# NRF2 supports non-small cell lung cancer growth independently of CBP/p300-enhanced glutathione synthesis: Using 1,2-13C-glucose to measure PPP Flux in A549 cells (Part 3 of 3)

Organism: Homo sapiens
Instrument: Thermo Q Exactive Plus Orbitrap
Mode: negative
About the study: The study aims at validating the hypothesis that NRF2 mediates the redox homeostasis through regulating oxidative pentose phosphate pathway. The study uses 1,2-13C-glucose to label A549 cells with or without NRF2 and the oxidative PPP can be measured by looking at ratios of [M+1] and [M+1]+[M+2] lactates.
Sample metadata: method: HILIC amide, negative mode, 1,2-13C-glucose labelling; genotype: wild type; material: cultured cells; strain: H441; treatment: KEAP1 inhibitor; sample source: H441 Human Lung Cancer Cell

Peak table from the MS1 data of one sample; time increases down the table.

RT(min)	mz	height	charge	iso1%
3.51	224.999	5.0e5	-	-
3.51	88.039	4.6e5	-	-
3.51	130.050	1.3e6	-	-
3.51	244.071	2.8e5	-	-
3.52	197.807	4.3e5	-	-
3.53	132.057	3.5e5	-	-
3.53	179.955	2.9e5	-	-
3.53	125.899	1.2e6	-	-
3.53	346.872	7.9e5	-	-
3.53	117.018	3.3e5	-	-
3.54	89.015	6.6e5	-	-
3.55	73.019	5.0e5	-	-
3.55	179.963	4.2e5	-	-
3.55	88.996	2.1e6	1	8
3.55	145.050	1.2e6	-	-
3.55	89.049	8.2e5	-	-
3.55	75.008	6.7e5	-	-
3.55	83.024	3.1e5	-	-
3.56	158.014	7.6e5	-	-
3.56	101.023	6.4e5	-	-
3.56	115.030	4.7e5	-	-
3.56	103.030	3.3e5	-	-
3.56	89.026	1.3e6	-	-
3.56	299.089	2.8e5	-	-
3.57	273.101	5.1e6	1	10
3.57	134.046	4.8e6	-	-
3.57	89.051	1.6e6	1	7
3.57	89.027	7.4e5	-	-
3.57	129.055	5.6e5	-	-
3.57	248.960	4.7e5	-	-
3.57	145.041	4.1e5	-	-
3.57	297.083	4.0e5	-	-
3.57	292.987	3.6e5	-	-
3.57	179.055	3.8e6	1	10
3.57	181.062	3.4e6	1	8
3.57	71.013	1.1e6	-	-
3.57	242.101	8.5e5	-	-
3.57	119.034	6.8e5	-	-
3.57	244.108	5.9e5	-	-
3.57	89.015	5.3e5	-	-
3.57	225.061	4.4e5	-	-
3.57	143.034	4.3e5	-	-
3.57	132.011	3.6e5	-	-
3.57	248.962	3.6e5	-	-
3.57	91.938	2.8e5	-	-
3.58	161.045	5.7e5	-	-
3.58	163.051	5.5e5	-	-
3.58	454.112	2.8e5	-	-
3.58	198.074	1.3e6	1	11
3.58	180.972	5.0e5	-	-
3.58	131.070	3.0e5	-	-
3.59	219.018	2.0e6	1	9
3.59	217.012	1.5e6	1	13
3.59	130.930	1.3e6	-	-
3.59	264.934	4.8e5	-	-
3.60	129.962	1.5e6	-	-
3.60	89.050	5.4e5	-	-
3.60	172.985	3.3e6	1	8
3.60	88.996	6.0e5	-	-
3.61	174.992	2.0e6	1	7
3.61	131.090	1.4e6	1	9
3.61	196.946	1.3e6	-	-
3.61	130.962	1.2e6	-	-
3.61	340.909	3.9e5	-	-
3.61	476.863	2.8e5	-	-
3.61	280.908	2.8e6	1	5
3.61	364.870	2.0e6	-	-
3.61	381.972	3.6e5	-	-
3.62	214.048	3.4e6	1	8
3.62	378.886	1.3e6	-	-
3.62	294.924	1.2e6	1	4
3.62	366.867	4.4e5	-	-
3.62	398.856	2.8e5	-	-
3.62	118.930	1.4e6	-	-
3.62	448.831	9.3e5	-	-
3.62	462.847	8.8e5	1	11
3.62	532.793	7.4e5	1	12
3.62	546.809	6.4e5	-	-
3.62	300.878	4.9e5	-	-
3.62	392.901	3.8e5	-	-
3.62	630.770	3.7e5	-	-
3.62	590.814	3.2e5	-	-
3.62	424.870	2.8e5	-	-
3.62	478.821	4.6e6	1	9
3.62	562.782	3.3e6	1	10
3.62	408.875	2.5e6	1	7
3.62	226.936	2.3e6	-	-
3.62	492.837	1.8e6	1	10
3.62	324.914	1.7e6	1	8
3.62	576.798	1.4e6	1	14
3.62	156.990	1.1e6	-	-
3.62	660.760	8.2e5	1	12
3.62	730.706	6.9e5	-	-
3.62	716.690	6.0e5	1	13
3.62	210.962	3.9e5	-	-
3.62	422.891	3.1e5	-	-
3.63	382.842	3.8e6	1	7
3.63	548.767	3.6e6	1	9
3.63	646.744	1.6e6	1	15
3.63	634.726	8.2e5	-	-
